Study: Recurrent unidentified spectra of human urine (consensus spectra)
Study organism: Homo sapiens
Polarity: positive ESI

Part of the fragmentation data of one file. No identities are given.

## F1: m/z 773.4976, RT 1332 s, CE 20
|Ion m/z|height|
|---:|---:|
|398.2420|1.00|
|178.2267|0.02|
|715.2779|0.01|
|271.2038|0.01|
|711.4753|0.01|
|397.8737|0.01|
|680.5789|0.01|
|572.3132|0.01|
|699.2780|0.01|
|263.0493|0.01|

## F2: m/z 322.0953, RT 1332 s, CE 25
|Ion m/z|height|
|---:|---:|
|203.0217|1.00|
|201.0061|0.83|
|211.0016|0.66|
|224.0220|0.59|
|226.0376|0.49|
|299.0792|0.36|
|281.0687|0.35|
|185.0112|0.20|
|182.9956|0.17|
|322.0938|0.14|

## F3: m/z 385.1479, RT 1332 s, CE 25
|Ion m/z|height|
|---:|---:|
|209.1153|1.00|
|170.0605|0.12|
|385.1483|0.04|
|305.1371|0.04|
|302.0543|0.04|
|231.0226|0.03|
|305.0768|0.03|
|301.0516|0.02|
|227.0015|0.02|
|320.0644|0.02|

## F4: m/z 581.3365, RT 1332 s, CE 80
|Ion m/z|height|
|---:|---:|
|56.9650|1.00|
|119.0017|0.30|
|137.0122|0.19|
|160.0283|0.13|
|163.0280|0.11|
|181.0387|0.09|
|142.0174|0.06|
|161.0120|0.05|
|100.9909|0.04|
|186.0437|0.04|

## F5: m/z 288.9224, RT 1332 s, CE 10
|Ion m/z|height|
|---:|---:|
|220.9346|1.00|
|288.9219|0.62|
|90.9768|0.30|
|265.9032|0.12|
|217.1221|0.10|
|271.1692|0.09|
|247.8929|0.07|
|242.9066|0.05|
|224.8967|0.04|
|228.9977|0.04|

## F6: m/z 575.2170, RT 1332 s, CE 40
|Ion m/z|height|
|---:|---:|
|281.1063|1.00|
|263.0957|0.38|
|299.1169|0.20|
|304.1216|0.08|
|178.2100|0.07|
|237.1167|0.06|
|332.2345|0.06|
|168.1326|0.06|
|506.8924|0.06|
|94.1175|0.05|

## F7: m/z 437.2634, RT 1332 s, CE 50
|Ion m/z|height|
|---:|---:|
|437.2639|1.00|
|414.2397|0.13|
|62.9817|0.07|
|80.9478|0.05|
|419.2523|0.05|
|56.9647|0.04|
|432.2508|0.04|
|409.1678|0.03|
|287.1269|0.03|
|373.1310|0.03|

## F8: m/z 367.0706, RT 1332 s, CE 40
|Ion m/z|height|
|---:|---:|
|185.0947|1.00|
|259.0394|0.03|
|241.0291|0.03|
|247.0036|0.02|
|161.1313|0.02|
|184.0868|0.01|
|201.0892|0.01|
|260.9825|0.01|

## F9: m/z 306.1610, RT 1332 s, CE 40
|Ion m/z|height|
|---:|---:|
|306.1611|1.00|
|84.9600|0.53|
|102.9706|0.12|
|178.2246|0.06|
|120.9810|0.05|
|231.8858|0.04|
|213.8755|0.03|
|259.8807|0.03|
|222.8997|0.03|
|125.9864|0.03|

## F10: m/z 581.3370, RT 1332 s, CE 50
|Ion m/z|height|
|---:|---:|
|207.0541|1.00|
|181.0386|0.42|
|163.0279|0.40|
|230.0700|0.26|
|204.0544|0.25|
|137.0124|0.16|
|119.0017|0.14|
|186.0438|0.10|
|56.9650|0.10|
|225.0643|0.09|

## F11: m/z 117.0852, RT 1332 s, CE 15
|Ion m/z|height|
|---:|---:|
|117.0852|1.00|
|93.9462|0.03|
|75.9356|0.02|
|89.0903|0.02|
|107.1009|0.01|
|111.9567|0.01|

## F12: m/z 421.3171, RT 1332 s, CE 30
|Ion m/z|height|
|---:|---:|
|376.2591|1.00|
|377.2627|0.16|
|95.0849|0.01|
|109.1006|0.01|
|341.1492|0.01|

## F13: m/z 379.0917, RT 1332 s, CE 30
|Ion m/z|height|
|---:|---:|
|379.0918|1.00|
|223.0931|0.45|
|337.2044|0.22|
|211.0510|0.22|
|355.2152|0.18|
|157.0038|0.07|
|356.1171|0.07|
|315.8852|0.07|
|201.1111|0.06|
|338.2079|0.06|

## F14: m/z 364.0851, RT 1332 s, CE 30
|Ion m/z|height|
|---:|---:|
|281.0475|1.00|
|297.0790|0.24|
|237.0576|0.20|
|279.0680|0.17|
|178.2275|0.11|
|236.0605|0.09|
|234.0447|0.08|
|281.1067|0.08|
|300.0771|0.07|
|280.0504|0.06|

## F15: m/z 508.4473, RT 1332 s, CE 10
|Ion m/z|height|
|---:|---:|
|508.4471|1.00|
|332.2296|0.01|

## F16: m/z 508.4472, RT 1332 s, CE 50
|Ion m/z|height|
|---:|---:|
|295.3104|1.00|
|309.3261|0.86|
|196.1327|0.38|
|182.1171|0.32|
|214.1433|0.18|
|200.1276|0.14|
|296.3138|0.12|
|310.3295|0.12|
|124.1115|0.05|
|508.4472|0.04|

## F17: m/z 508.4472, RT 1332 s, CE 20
|Ion m/z|height|
|---:|---:|
|508.4471|1.00|
|333.2035|0.03|
|332.2293|0.01|
|314.2191|0.01|
|178.2285|0.01|

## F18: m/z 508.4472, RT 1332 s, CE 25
|Ion m/z|height|
|---:|---:|
|508.4470|1.00|
|295.3104|0.05|
|309.3259|0.03|
|333.2032|0.03|
|314.2190|0.01|
|333.2394|0.01|

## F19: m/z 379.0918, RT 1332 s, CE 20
|Ion m/z|height|
|---:|---:|
|379.0918|1.00|
|223.0938|0.05|
|211.0518|0.03|
|169.0468|0.02|
|233.0336|0.01|
|201.1119|0.01|

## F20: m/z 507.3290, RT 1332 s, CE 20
|Ion m/z|height|
|---:|---:|
|507.3288|1.00|

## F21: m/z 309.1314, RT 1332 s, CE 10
|Ion m/z|height|
|---:|---:|
|309.1314|1.00|
|286.9331|0.03|
|285.8713|0.03|
|262.8758|0.03|
|244.8650|0.03|
|268.9224|0.02|
|291.1957|0.02|
|294.9161|0.02|
|303.9219|0.02|
|285.8931|0.01|

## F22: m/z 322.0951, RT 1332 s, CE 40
|Ion m/z|height|
|---:|---:|
|182.9953|1.00|
|211.0015|0.76|
|201.0059|0.75|
|155.0004|0.60|
|143.0004|0.57|
|140.9847|0.49|
|185.0110|0.37|
|164.9958|0.28|
|153.9925|0.21|
|203.0216|0.18|

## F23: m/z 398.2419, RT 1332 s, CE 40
|Ion m/z|height|
|---:|---:|
|398.2416|1.00|

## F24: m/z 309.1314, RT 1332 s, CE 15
|Ion m/z|height|
|---:|---:|
|309.1314|1.00|
|286.9325|0.03|
|262.8758|0.03|
|285.8707|0.03|
|291.1957|0.02|
|244.8647|0.02|
|268.9227|0.01|
|273.1846|0.01|
|178.2266|0.01|

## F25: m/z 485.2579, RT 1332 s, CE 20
|Ion m/z|height|
|---:|---:|
|485.2572|1.00|
|439.8432|0.03|
|80.9477|0.01|

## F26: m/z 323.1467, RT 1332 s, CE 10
|Ion m/z|height|
|---:|---:|
|323.1466|1.00|
|282.9051|0.02|
|300.9158|0.02|
|299.8686|0.01|
|300.8679|0.01|
|277.0962|0.01|
|299.9811|0.01|
|299.9475|0.01|
|80.9478|0.01|
|107.9666|0.01|

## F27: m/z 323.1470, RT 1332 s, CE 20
|Ion m/z|height|
|---:|---:|
|323.1466|1.00|
|251.1256|0.06|
|276.8528|0.02|
|277.0959|0.02|
|277.8528|0.02|
|299.9487|0.01|
|136.0480|0.01|
|202.0388|0.01|
|228.9980|0.01|
|295.0275|0.01|

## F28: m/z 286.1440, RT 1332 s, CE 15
|Ion m/z|height|
|---:|---:|
|286.1439|1.00|
|201.0547|0.15|
|222.8995|0.12|
|240.9099|0.09|
|80.9479|0.02|
|244.9990|0.02|
|245.9155|0.02|
|263.9254|0.01|
|204.8890|0.01|
|280.9045|0.01|

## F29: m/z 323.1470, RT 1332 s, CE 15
|Ion m/z|height|
|---:|---:|
|323.1466|1.00|
|282.9049|0.02|
|276.8529|0.01|
|281.9708|0.01|
|277.0961|0.01|
|258.8416|0.01|
|251.1258|0.01|
|299.9490|0.01|
|136.0481|0.01|
|299.9821|0.01|

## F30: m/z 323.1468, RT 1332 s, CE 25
|Ion m/z|height|
|---:|---:|
|323.1466|1.00|
|251.1255|0.14|
|277.0178|0.03|
|258.8422|0.02|
|259.8422|0.02|
|276.8524|0.02|
|281.9710|0.02|
|277.8525|0.02|
|93.0365|0.02|
|277.0960|0.01|

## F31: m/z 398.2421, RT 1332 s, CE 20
|Ion m/z|height|
|---:|---:|
|398.2416|1.00|

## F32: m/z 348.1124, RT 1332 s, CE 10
|Ion m/z|height|
|---:|---:|
|343.1068|1.00|
|348.1119|0.19|
|325.0961|0.14|
|299.1169|0.13|
|281.1064|0.13|
|304.1222|0.05|
|322.1328|0.05|
|307.0861|0.02|
|263.0961|0.02|
|345.1491|0.01|

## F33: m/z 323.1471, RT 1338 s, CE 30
|Ion m/z|height|
|---:|---:|
|323.1464|1.00|
|251.1255|0.54|
|80.9478|0.04|
|93.0367|0.04|
|277.0177|0.04|
|75.0261|0.03|
|184.0282|0.03|
|228.9986|0.03|
|276.8524|0.03|
|258.8423|0.02|

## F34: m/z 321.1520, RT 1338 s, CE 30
|Ion m/z|height|
|---:|---:|
|321.1518|1.00|
|173.0785|0.18|
|256.8435|0.07|
|280.9775|0.06|
|80.9478|0.05|
|202.0385|0.05|
|274.8544|0.05|
|236.9518|0.05|
|184.8596|0.04|
|184.0280|0.03|

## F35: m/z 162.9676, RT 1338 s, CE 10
|Ion m/z|height|
|---:|---:|
|139.9822|1.00|
|121.9574|0.31|
|140.0299|0.21|
|118.9773|0.07|
|160.9743|0.04|
|121.1010|0.04|
|122.0194|0.03|
|135.0802|0.03|
|107.0490|0.03|
|112.9668|0.03|

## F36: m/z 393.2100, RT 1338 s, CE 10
|Ion m/z|height|
|---:|---:|
|393.2105|1.00|
|388.8386|0.02|
|250.9390|0.01|
|379.2553|0.01|
|68.8935|0.01|
|80.0610|0.01|
|271.1430|0.01|
|120.1230|0.01|
|223.8376|0.01|
|184.2299|0.01|

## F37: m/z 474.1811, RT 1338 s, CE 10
|Ion m/z|height|
|---:|---:|
|451.1649|1.00|
|469.1753|0.47|
|433.1514|0.27|
|474.1808|0.13|
|451.1975|0.06|
|63.0637|0.05|
|433.0970|0.05|
|80.9480|0.05|
|151.0487|0.05|
|96.8638|0.04|

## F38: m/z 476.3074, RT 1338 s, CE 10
|Ion m/z|height|
|---:|---:|
|476.3080|1.00|
|459.2813|0.89|
|453.1767|0.16|
|435.1708|0.12|
|202.9372|0.06|
|212.1556|0.05|
|315.2889|0.05|
|152.0205|0.05|
|108.9629|0.05|
|365.8752|0.05|

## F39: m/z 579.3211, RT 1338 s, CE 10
|Ion m/z|height|
|---:|---:|
|579.3203|1.00|
|178.2267|0.02|
|334.0132|0.01|
|302.9032|0.01|
|88.9188|0.01|
|92.9788|0.01|
|52.0774|0.01|

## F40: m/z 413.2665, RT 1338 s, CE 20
|Ion m/z|height|
|---:|---:|
|413.2665|1.00|

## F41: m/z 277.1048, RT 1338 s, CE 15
|Ion m/z|height|
|---:|---:|
|277.1046|1.00|
|212.9777|0.10|
|80.9478|0.08|
|231.1742|0.07|
|248.9398|0.07|
|235.9917|0.05|
|230.8814|0.05|
|178.2243|0.04|
|198.0564|0.04|
|194.9664|0.04|

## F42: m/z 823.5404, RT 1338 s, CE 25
|Ion m/z|height|
|---:|---:|
|431.2473|1.00|
|413.2366|0.80|
|454.2636|0.16|
|449.2570|0.14|
|680.8711|0.05|
|404.0102|0.05|
|185.0871|0.05|
|807.8868|0.05|
|95.8942|0.05|
|121.9372|0.05|

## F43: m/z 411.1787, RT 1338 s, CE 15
|Ion m/z|height|
|---:|---:|
|411.1785|1.00|
|347.0782|0.03|
|220.9352|0.02|
|248.9001|0.02|
|370.0937|0.01|
|328.9531|0.01|
|234.9201|0.01|
|342.8646|0.01|
|221.9221|0.01|
|165.0201|0.01|

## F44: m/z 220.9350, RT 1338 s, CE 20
|Ion m/z|height|
|---:|---:|
|90.9769|1.00|
|198.0241|0.64|
|84.9596|0.13|
|89.0597|0.08|
|156.9695|0.08|
|161.1322|0.06|
|193.0654|0.06|
|203.1431|0.06|
|133.1013|0.05|
|179.1071|0.04|

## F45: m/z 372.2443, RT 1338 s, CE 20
|Ion m/z|height|
|---:|---:|
|372.2441|1.00|

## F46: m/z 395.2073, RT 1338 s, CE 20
|Ion m/z|height|
|---:|---:|
|378.2662|1.00|
|275.1282|0.84|
|233.1174|0.74|
|303.1229|0.52|
|291.1233|0.44|
|359.1858|0.39|
|219.0658|0.38|
|321.1343|0.31|
|232.9290|0.26|
|214.9177|0.16|

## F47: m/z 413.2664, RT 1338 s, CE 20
|Ion m/z|height|
|---:|---:|
|413.2665|1.00|
|282.9051|0.03|
|300.9158|0.02|
|80.9479|0.02|
|178.2264|0.01|
|349.1324|0.01|
|251.8995|0.01|
|349.8569|0.01|
|232.9289|0.01|
|372.1669|0.01|

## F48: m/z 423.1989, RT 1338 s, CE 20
|Ion m/z|height|
|---:|---:|
|423.1994|1.00|
|251.8992|0.04|
|400.1819|0.03|
|269.9095|0.03|
|80.9479|0.02|
|358.7959|0.02|
|90.9767|0.02|
|390.8093|0.01|
|404.3448|0.01|
|406.3304|0.01|

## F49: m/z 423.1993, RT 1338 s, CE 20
|Ion m/z|height|
|---:|---:|
|423.1995|1.00|
|269.9101|0.02|
|376.8101|0.02|
|80.9479|0.02|
|413.1240|0.01|
|335.7400|0.01|
|282.0716|0.01|
|157.0255|0.01|
|167.0455|0.01|
|405.9261|0.01|

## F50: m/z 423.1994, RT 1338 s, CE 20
|Ion m/z|height|
|---:|---:|
|423.1999|1.00|
|251.8994|0.05|
|269.9098|0.04|
|178.2245|0.03|
|377.2571|0.03|
|371.3964|0.02|
|229.1572|0.02|
|351.9689|0.02|
|409.2100|0.02|
|209.9094|0.02|

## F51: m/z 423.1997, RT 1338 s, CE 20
|Ion m/z|height|
|---:|---:|
|423.1995|1.00|
|251.8987|0.05|
|269.9097|0.03|
|358.7996|0.03|
|80.9479|0.02|
|142.9018|0.02|
|235.0197|0.02|
|390.7389|0.02|
|214.9186|0.02|
|152.0969|0.02|

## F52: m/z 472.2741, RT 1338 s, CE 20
|Ion m/z|height|
|---:|---:|
|431.2473|1.00|
|449.2572|0.61|
|413.2362|0.40|
|467.2690|0.40|
|431.2097|0.37|
|429.1939|0.13|
|449.2205|0.11|
|472.2744|0.09|
|454.2636|0.08|
|449.1250|0.05|

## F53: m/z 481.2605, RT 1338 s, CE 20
|Ion m/z|height|
|---:|---:|
|481.2633|1.00|
|454.4823|0.03|
|84.0865|0.03|
|126.0076|0.03|
|444.1419|0.03|
|57.9434|0.03|
|230.0477|0.03|
|225.9564|0.03|
|184.9014|0.02|
|101.9936|0.02|

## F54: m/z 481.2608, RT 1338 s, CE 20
|Ion m/z|height|
|---:|---:|
|481.2629|1.00|
|434.8647|0.05|
|394.4471|0.03|
|273.9060|0.03|
|399.6699|0.03|
|136.9920|0.03|
|431.4693|0.03|
|437.0936|0.03|
|154.9315|0.03|
|374.2860|0.02|

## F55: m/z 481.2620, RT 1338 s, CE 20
|Ion m/z|height|
|---:|---:|
|481.2621|1.00|
|301.8762|0.17|
|434.8660|0.09|
|282.9060|0.07|
|319.8856|0.07|
|133.0861|0.05|
|447.7816|0.05|
|237.0602|0.05|
|306.1685|0.05|
|350.8940|0.05|

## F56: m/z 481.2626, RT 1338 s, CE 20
|Ion m/z|height|
|---:|---:|
|481.2633|1.00|
|178.2277|0.13|
|251.8992|0.04|
|289.1092|0.03|
|350.8933|0.03|
|146.0028|0.03|
|53.8979|0.03|
|313.3194|0.03|
|410.0746|0.03|
|269.0585|0.03|

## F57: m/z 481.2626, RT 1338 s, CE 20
|Ion m/z|height|
|---:|---:|
|481.2629|1.00|
|471.3373|0.04|
|370.9007|0.04|
|148.0927|0.04|
|463.4529|0.04|
|350.8913|0.04|
|221.0018|0.04|
|90.9765|0.03|
|479.1563|0.03|
|156.8149|0.03|

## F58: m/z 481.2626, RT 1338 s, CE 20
|Ion m/z|height|
|---:|---:|
|481.2634|1.00|
|301.8777|0.03|
|216.2386|0.03|
|312.7307|0.02|
|104.9447|0.02|
|399.7026|0.02|
|464.3241|0.02|
|220.7922|0.02|
|199.9541|0.02|
|270.0985|0.02|

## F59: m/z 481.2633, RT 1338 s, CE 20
|Ion m/z|height|
|---:|---:|
|481.2631|1.00|
|282.9058|0.04|
|478.4692|0.04|
|84.9791|0.03|
|209.9022|0.03|
|218.2464|0.03|
|458.7293|0.03|
|313.3702|0.03|
|105.0126|0.03|
|247.7913|0.03|

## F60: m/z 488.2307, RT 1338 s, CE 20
|Ion m/z|height|
|---:|---:|
|447.2038|1.00|
|465.2150|0.44|
|488.2303|0.34|
|178.2264|0.17|
|401.1672|0.11|
|442.1940|0.09|
|419.1775|0.09|
|470.2207|0.08|
|424.1829|0.06|
|383.1563|0.06|

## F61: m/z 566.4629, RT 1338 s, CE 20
|Ion m/z|height|
|---:|---:|
|566.4633|1.00|
|311.2942|0.12|
|89.0597|0.08|
|177.1121|0.07|
|133.0861|0.07|
|434.0611|0.07|
|249.2557|0.06|
|281.3268|0.06|
|443.4357|0.06|
|500.7805|0.06|

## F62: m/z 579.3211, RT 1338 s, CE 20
|Ion m/z|height|
|---:|---:|
|579.3205|1.00|
|178.2283|0.03|
|117.0808|0.02|
|163.8660|0.02|
|398.3716|0.02|
|61.0522|0.01|
|346.2355|0.01|
|401.0905|0.01|
|558.3149|0.01|
|468.4377|0.01|

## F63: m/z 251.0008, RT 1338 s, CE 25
|Ion m/z|height|
|---:|---:|
|98.9845|1.00|
|209.1175|0.15|
|227.9262|0.11|
|174.9925|0.07|
|227.9905|0.04|
|81.0700|0.04|
|227.8799|0.03|
|233.1179|0.03|
|107.0858|0.02|
|80.9479|0.02|

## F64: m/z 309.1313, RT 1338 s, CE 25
|Ion m/z|height|
|---:|---:|
|309.1314|1.00|
|84.9599|0.13|
|286.9330|0.13|
|262.8781|0.12|
|244.8656|0.10|
|257.8774|0.08|
|268.9224|0.08|
|285.8725|0.06|
|81.0701|0.06|
|141.9587|0.05|

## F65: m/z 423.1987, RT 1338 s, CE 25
|Ion m/z|height|
|---:|---:|
|423.1989|1.00|
|209.1168|0.12|
|181.0854|0.09|
|281.1060|0.09|
|338.0893|0.07|
|340.0842|0.07|
|322.0731|0.06|
|126.0216|0.06|
|383.0474|0.06|
|401.0576|0.06|

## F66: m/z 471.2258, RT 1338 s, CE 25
|Ion m/z|height|
|---:|---:|
|435.2484|1.00|
|448.2454|0.19|
|80.9481|0.14|
|466.2557|0.10|
|413.2668|0.09|
|448.2039|0.09|
|471.2253|0.08|
|430.2352|0.04|
|402.1960|0.02|
|447.2420|0.02|

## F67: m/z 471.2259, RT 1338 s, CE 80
|Ion m/z|height|
|---:|---:|
|80.9480|1.00|
|56.9650|0.40|
|412.2247|0.21|
|118.9715|0.13|
|177.0433|0.13|
|336.1715|0.10|
|149.0119|0.09|
|352.1654|0.08|
|181.0156|0.08|
|354.1822|0.08|

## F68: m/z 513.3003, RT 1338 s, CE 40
|Ion m/z|height|
|---:|---:|
|413.2368|1.00|
|431.2473|0.84|
|395.2260|0.21|
|449.2581|0.16|
|284.2457|0.07|
|436.2533|0.06|
|454.2637|0.06|
|319.1951|0.05|
|337.2059|0.05|
|302.2569|0.03|

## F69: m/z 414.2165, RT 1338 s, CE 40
|Ion m/z|height|
|---:|---:|
|80.9479|1.00|
|84.9598|0.63|
|232.9292|0.47|
|90.9768|0.43|
|373.1317|0.43|
|373.0279|0.38|
|219.8358|0.37|
|57.9615|0.36|
|271.9536|0.35|
|204.9335|0.35|

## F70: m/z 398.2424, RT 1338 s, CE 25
|Ion m/z|height|
|---:|---:|
|398.2422|1.00|

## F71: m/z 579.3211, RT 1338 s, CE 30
|Ion m/z|height|
|---:|---:|
|579.3203|1.00|
|447.2416|0.07|
|207.0539|0.06|
|189.0435|0.05|
|429.2305|0.04|
|465.2523|0.04|
|435.2484|0.02|
|436.2503|0.02|
|426.1849|0.02|
|451.2191|0.01|

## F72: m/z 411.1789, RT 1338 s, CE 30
|Ion m/z|height|
|---:|---:|
|411.1787|1.00|
|232.9288|0.14|
|90.9766|0.09|
|214.9182|0.08|
|208.8849|0.07|
|82.9451|0.07|
|248.9011|0.07|
|230.9498|0.07|
|250.9012|0.06|
|251.9001|0.06|

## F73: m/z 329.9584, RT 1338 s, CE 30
|Ion m/z|height|
|---:|---:|
|268.2635|1.00|
|269.2668|0.22|
|248.9000|0.05|
|220.9056|0.04|
|230.8899|0.03|
|262.9522|0.03|
|306.9789|0.02|
|192.9104|0.02|
|202.8947|0.02|
|288.9690|0.02|

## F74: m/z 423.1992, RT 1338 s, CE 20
|Ion m/z|height|
|---:|---:|
|423.1992|1.00|
|251.8989|0.01|
|269.9093|0.01|

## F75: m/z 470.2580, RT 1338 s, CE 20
|Ion m/z|height|
|---:|---:|
|447.2420|1.00|
|465.2526|0.90|
|447.2050|0.26|
|429.2316|0.15|
|470.2587|0.10|
|465.2162|0.07|
|429.1944|0.03|
|385.2037|0.02|

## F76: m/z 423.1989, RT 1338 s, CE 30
|Ion m/z|height|
|---:|---:|
|423.1988|1.00|
|321.1004|0.02|
|126.0215|0.02|
|322.0732|0.01|
|181.0854|0.01|
|401.0578|0.01|
|383.0471|0.01|
|340.0839|0.01|
|297.0775|0.01|
|281.1056|0.01|

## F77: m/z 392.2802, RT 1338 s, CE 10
|Ion m/z|height|
|---:|---:|
|392.2800|1.00|
|333.2060|0.01|

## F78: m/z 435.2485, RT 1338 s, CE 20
|Ion m/z|height|
|---:|---:|
|435.2481|1.00|
|259.1669|0.01|

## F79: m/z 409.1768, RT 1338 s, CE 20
|Ion m/z|height|
|---:|---:|
|409.1772|1.00|
|80.9477|0.05|
|386.1282|0.02|
|220.9343|0.01|
|248.9000|0.01|
|340.8646|0.01|
|178.2261|0.01|

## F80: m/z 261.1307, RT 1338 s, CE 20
|Ion m/z|height|
|---:|---:|
|261.1310|1.00|

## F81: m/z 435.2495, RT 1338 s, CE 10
|Ion m/z|height|
|---:|---:|
|435.2490|1.00|
|435.2205|0.02|
|434.2588|0.01|

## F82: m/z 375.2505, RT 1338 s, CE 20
|Ion m/z|height|
|---:|---:|
|375.2504|1.00|
|289.0047|0.04|
|307.0154|0.01|
|148.0024|0.01|
|312.0210|0.01|
|90.9749|0.01|
|270.9940|0.01|
|126.0205|0.01|

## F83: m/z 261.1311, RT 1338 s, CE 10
|Ion m/z|height|
|---:|---:|
|261.1311|1.00|

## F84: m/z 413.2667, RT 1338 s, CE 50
|Ion m/z|height|
|---:|---:|
|413.2662|1.00|
|81.0698|0.01|

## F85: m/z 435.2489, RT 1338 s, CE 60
|Ion m/z|height|
|---:|---:|
|435.2482|1.00|
|417.2377|0.02|
|103.9844|0.01|
|105.0699|0.01|

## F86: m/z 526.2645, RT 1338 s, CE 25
|Ion m/z|height|
|---:|---:|
|287.1989|1.00|
|463.2319|0.84|
|464.2353|0.13|
|227.1987|0.11|
|288.2023|0.11|
|205.1203|0.11|
|101.0571|0.10|
|133.0835|0.06|
|141.0158|0.06|
|191.1045|0.04|

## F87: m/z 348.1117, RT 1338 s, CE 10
|Ion m/z|height|
|---:|---:|
|343.1063|1.00|
|325.0955|0.79|
|281.1055|0.24|
|306.8916|0.19|
|348.1114|0.15|
|283.8740|0.10|
|343.1404|0.09|
|299.1162|0.09|
|325.1306|0.08|
|344.1095|0.08|

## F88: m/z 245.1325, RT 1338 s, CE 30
|Ion m/z|height|
|---:|---:|
|173.0134|1.00|
|245.1325|0.39|
|227.1219|0.18|
|117.0852|0.11|
|196.0294|0.09|
|157.9901|0.07|
|192.0080|0.06|
|156.0107|0.05|
|155.0028|0.05|
|84.9599|0.04|

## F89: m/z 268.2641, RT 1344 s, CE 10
|Ion m/z|height|
|---:|---:|
|268.2640|1.00|
|247.1416|0.03|
|244.8861|0.02|
|236.1350|0.02|
|245.1397|0.02|
|226.9110|0.01|
|245.0698|0.01|
|250.1898|0.01|
|256.1470|0.01|
|245.8915|0.01|

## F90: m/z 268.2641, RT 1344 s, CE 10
|Ion m/z|height|
|---:|---:|
|268.2639|1.00|
|245.0700|0.04|
|80.9480|0.03|
|226.8910|0.03|
|186.9231|0.02|
|204.9335|0.02|
|178.2247|0.02|
|263.1458|0.02|
|263.0804|0.01|
|226.9122|0.01|

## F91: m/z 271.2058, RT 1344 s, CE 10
|Ion m/z|height|
|---:|---:|
|271.2055|1.00|
|248.9005|0.57|
|230.8901|0.22|
|266.9114|0.11|
|229.9963|0.07|
|253.1943|0.06|
|82.9447|0.05|
|80.9478|0.05|
|247.9042|0.04|
|189.1277|0.03|

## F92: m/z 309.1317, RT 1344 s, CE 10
|Ion m/z|height|
|---:|---:|
|309.1308|1.00|
|80.9477|0.04|
|285.8708|0.04|
|247.0015|0.03|
|272.9949|0.03|
|286.1403|0.03|
|291.0061|0.02|
|274.0208|0.02|
|267.7780|0.02|
|224.0289|0.02|

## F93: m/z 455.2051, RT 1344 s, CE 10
|Ion m/z|height|
|---:|---:|
|455.2047|1.00|
|414.1215|0.07|
|279.1254|0.03|
|390.7999|0.03|
|391.7978|0.02|
|432.1338|0.02|
|363.0247|0.01|
|433.2919|0.01|
|414.2083|0.01|
|371.1931|0.01|

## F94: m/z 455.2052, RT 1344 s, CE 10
|Ion m/z|height|
|---:|---:|
|455.2047|1.00|
|414.1227|0.16|
|261.1154|0.10|
|178.2283|0.08|
|354.2556|0.06|
|100.0686|0.06|
|256.1199|0.06|
|449.3491|0.06|
|55.9983|0.06|
|270.8478|0.05|

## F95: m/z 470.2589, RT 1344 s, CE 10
|Ion m/z|height|
|---:|---:|
|447.2422|1.00|
|465.2531|0.60|
|470.2588|0.18|
|429.2331|0.13|
|447.2066|0.07|
|178.2279|0.03|
|429.1941|0.03|
|465.2139|0.02|
|294.1060|0.01|
|453.7146|0.01|

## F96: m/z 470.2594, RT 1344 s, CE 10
|Ion m/z|height|
|---:|---:|
|447.2412|1.00|
|465.2520|0.62|
|470.2577|0.16|
|429.2322|0.14|
|447.2052|0.08|
|447.0233|0.06|
|399.8417|0.06|
|275.9606|0.06|
|103.8610|0.05|
|316.8891|0.05|

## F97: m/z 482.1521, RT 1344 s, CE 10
|Ion m/z|height|
|---:|---:|
|482.1520|1.00|
|437.1846|0.03|
|464.2834|0.01|
|178.2263|0.01|

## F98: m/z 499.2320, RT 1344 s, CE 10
|Ion m/z|height|
|---:|---:|
|499.2314|1.00|
|350.8935|0.05|
|233.8029|0.04|
|475.1122|0.04|
|81.9764|0.04|
|62.0317|0.04|
|312.2672|0.04|
|402.3651|0.04|
|273.1615|0.04|
|184.1313|0.03|

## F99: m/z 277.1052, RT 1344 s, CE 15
|Ion m/z|height|
|---:|---:|
|277.1066|1.00|
|256.1463|0.08|
|251.0805|0.06|
|245.1396|0.06|
|178.2252|0.05|
|230.8818|0.05|
|259.1330|0.03|
|253.8977|0.03|
|233.0694|0.03|
|230.9570|0.03|

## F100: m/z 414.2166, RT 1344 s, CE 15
|Ion m/z|height|
|---:|---:|
|414.2161|1.00|
|373.0275|0.68|
|391.0382|0.45|
|373.1892|0.06|
|374.0294|0.05|
|331.8456|0.04|
|80.9481|0.04|
|394.9943|0.03|
|101.8665|0.03|
|164.8454|0.03|
